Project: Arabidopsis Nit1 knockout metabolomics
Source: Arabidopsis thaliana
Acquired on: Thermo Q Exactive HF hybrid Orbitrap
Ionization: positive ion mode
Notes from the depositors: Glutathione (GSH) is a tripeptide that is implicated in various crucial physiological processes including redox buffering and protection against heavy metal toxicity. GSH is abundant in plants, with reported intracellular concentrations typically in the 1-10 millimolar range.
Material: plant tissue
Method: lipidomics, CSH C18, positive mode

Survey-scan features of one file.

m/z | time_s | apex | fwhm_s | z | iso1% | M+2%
131.0857 | 700 | 6.3e5 | 4 | - | - | -
367.4132 | 700 | 9.1e5 | 3 | - | - | -
371.3064 | 700 | 8.7e5 | 4 | - | - | -
751.7086 | 700 | 7.8e5 | 5 | 1 | 34 | -
360.8369 | 700 | 7.3e5 | 3 | - | - | -
378.1725 | 700 | 6.7e5 | 3 | - | - | -
147.1170 | 701 | 4.6e6 | 5 | 1 | 8 | -
175.1484 | 701 | 4.4e6 | 5 | - | - | -
135.1170 | 701 | 3.7e6 | 4 | 1 | 8 | -
181.1710 | 701 | 3.6e6 | 5 | 2 | 14 | -
203.1797 | 701 | 2.4e6 | 5 | 1 | 14 | -
149.1327 | 701 | 2.3e6 | 5 | - | - | -
707.6722 | 701 | 2.2e6 | 5 | 1 | 60 | -
287.2737 | 701 | 2.2e6 | 4 | 1 | 29 | -
181.1762 | 701 | 2.2e6 | 5 | 2 | 13 | -
219.2111 | 701 | 2.1e6 | 5 | - | - | -
259.2423 | 701 | 2.1e6 | 5 | - | - | -
386.3783 | 701 | 2.0e6 | 5 | 1 | 30 | -
181.4218 | 701 | 2.0e6 | 5 | - | - | -
233.2267 | 701 | 1.8e6 | 5 | - | - | -
205.1954 | 701 | 1.4e6 | 5 | - | - | -
247.2425 | 701 | 1.3e6 | 5 | - | - | -
313.2893 | 701 | 1.3e6 | 5 | - | - | -
938.8703 | 701 | 1.3e6 | 5 | 1 | 80 | 28
133.1013 | 701 | 1.2e6 | 5 | - | - | -
360.8271 | 701 | 1.2e6 | 2 | - | - | -
181.4269 | 701 | 1.2e6 | 5 | - | - | -
378.1832 | 701 | 1.1e6 | 2 | - | - | -
193.1955 | 701 | 1.1e6 | 3 | - | - | -
163.1483 | 701 | 1.0e6 | 2 | - | - | -
447.3474 | 701 | 7.7e5 | 2 | - | - | -
261.2581 | 701 | 7.5e5 | 3 | - | - | -
738.7019 | 701 | 6.9e5 | 3 | - | - | -
165.1641 | 701 | 6.9e5 | 2 | - | - | -
241.1953 | 701 | 6.5e5 | 4 | - | - | -
299.2737 | 701 | 6.3e5 | 3 | - | - | -
121.1014 | 701 | 5.1e5 | 3 | - | - | -
257.2267 | 701 | 3.7e6 | 5 | 1 | 17 | -
189.1640 | 701 | 1.7e6 | 5 | - | - | -
215.1798 | 701 | 1.7e6 | 4 | - | - | -
229.1954 | 701 | 1.6e6 | 5 | - | - | -
273.2579 | 701 | 1.5e6 | 5 | - | - | -
217.1953 | 701 | 1.4e6 | 4 | - | - | -
285.2580 | 701 | 1.4e6 | 5 | - | - | -
201.1641 | 701 | 1.1e6 | 5 | - | - | -
245.2268 | 701 | 8.5e5 | 5 | - | - | -
271.2425 | 701 | 7.2e5 | 4 | - | - | -
367.4010 | 701 | 6.8e5 | 4 | - | - | -
159.1171 | 702 | 5.6e5 | 5 | - | - | -
145.1014 | 702 | 5.6e5 | 6 | - | - | -
812.5811 | 702 | 7.5e5 | 4 | - | - | -
214.1020 | 703 | 1.5e6 | 2 | - | - | -
214.0723 | 703 | 4.8e5 | 5 | - | - | -
912.8545 | 704 | 3.6e6 | 3 | 1 | 77 | -
836.8232 | 704 | 1.9e6 | 4 | 1 | 64 | 22
891.7928 | 704 | 7.3e5 | 3 | 1 | 64 | -
931.8258 | 705 | 1.4e6 | 3 | 1 | 67 | 21
613.5716 | 705 | 1.2e6 | 3 | 1 | 58 | -
957.8411 | 705 | 5.8e5 | 2 | 1 | 81 | -
226.9515 | 705 | 6.1e5 | 14 | - | - | -
1041.8147 | 705 | 5.4e5 | 4 | - | - | -
698.6610 | 706 | 4.7e6 | 5 | 1 | 57 | 16
683.6413 | 706 | 1.9e6 | 5 | 1 | 19 | -
982.9145 | 706 | 1.9e6 | 4 | 1 | 16 | -
244.7209 | 706 | 1.5e6 | 5 | 2 | 20 | -
244.9716 | 706 | 1.1e6 | 4 | - | - | -
477.4463 | 706 | 7.9e5 | 5 | - | - | -
1048.9814 | 706 | 6.7e5 | 4 | 1 | 83 | 20
214.1011 | 707 | 1.3e6 | 7 | - | - | -
244.7289 | 707 | 9.4e5 | 4 | - | - | -
1042.8186 | 707 | 4.7e5 | 4 | - | - | -
784.5498 | 707 | 2.5e6 | 3 | 1 | 53 | 11
1005.9153 | 707 | 1.8e6 | 5 | 1 | 87 | -
999.8301 | 707 | 1.1e6 | 5 | 1 | 98 | 38
341.3207 | 707 | 9.2e5 | 5 | 1 | 30 | -
409.3835 | 707 | 7.6e5 | 5 | - | - | -
244.9797 | 707 | 7.1e5 | 4 | - | - | -
327.3050 | 707 | 6.2e5 | 6 | - | - | -
381.3521 | 707 | 5.0e5 | 5 | - | - | -
392.7783 | 708 | 1.5e6 | 4 | 2 | 51 | -
619.6183 | 708 | 3.3e6 | 2 | 1 | 48 | 11
986.9127 | 708 | 2.2e6 | 6 | 1 | 74 | 23
919.8251 | 708 | 1.9e6 | 3 | 1 | 73 | 24
545.5090 | 708 | 1.7e6 | 3 | 1 | 48 | -
874.8388 | 708 | 1.6e6 | 3 | 1 | 78 | 29
1004.9166 | 708 | 1.4e6 | 2 | - | - | -
167.0341 | 708 | 5.9e5 | 12 | - | - | -
636.6454 | 708 | 5.7e5 | 2 | 1 | 42 | -
991.8672 | 708 | 5.2e5 | 2 | - | - | -
216.9231 | 710 | 5.3e5 | 10 | - | - | -
960.8969 | 710 | 1.8e6 | 5 | 1 | 72 | 27
214.0741 | 710 | 7.1e5 | 16 | - | - | -
279.1528 | 710 | 9.8e5 | 6 | - | - | -
908.8652 | 710 | 9.0e5 | 4 | 1 | 63 | -
130.1614 | 710 | 5.2e5 | 21 | - | - | -
965.8522 | 710 | 4.9e5 | 5 | 1 | 44 | -
966.9020 | 711 | 4.2e6 | 3 | 1 | 73 | 28
413.2667 | 711 | 2.1e6 | 7 | 1 | 24 | -
971.8569 | 711 | 6.5e5 | 3 | 1 | 64 | 34
934.8816 | 711 | 6.0e5 | 3 | 1 | 76 | -
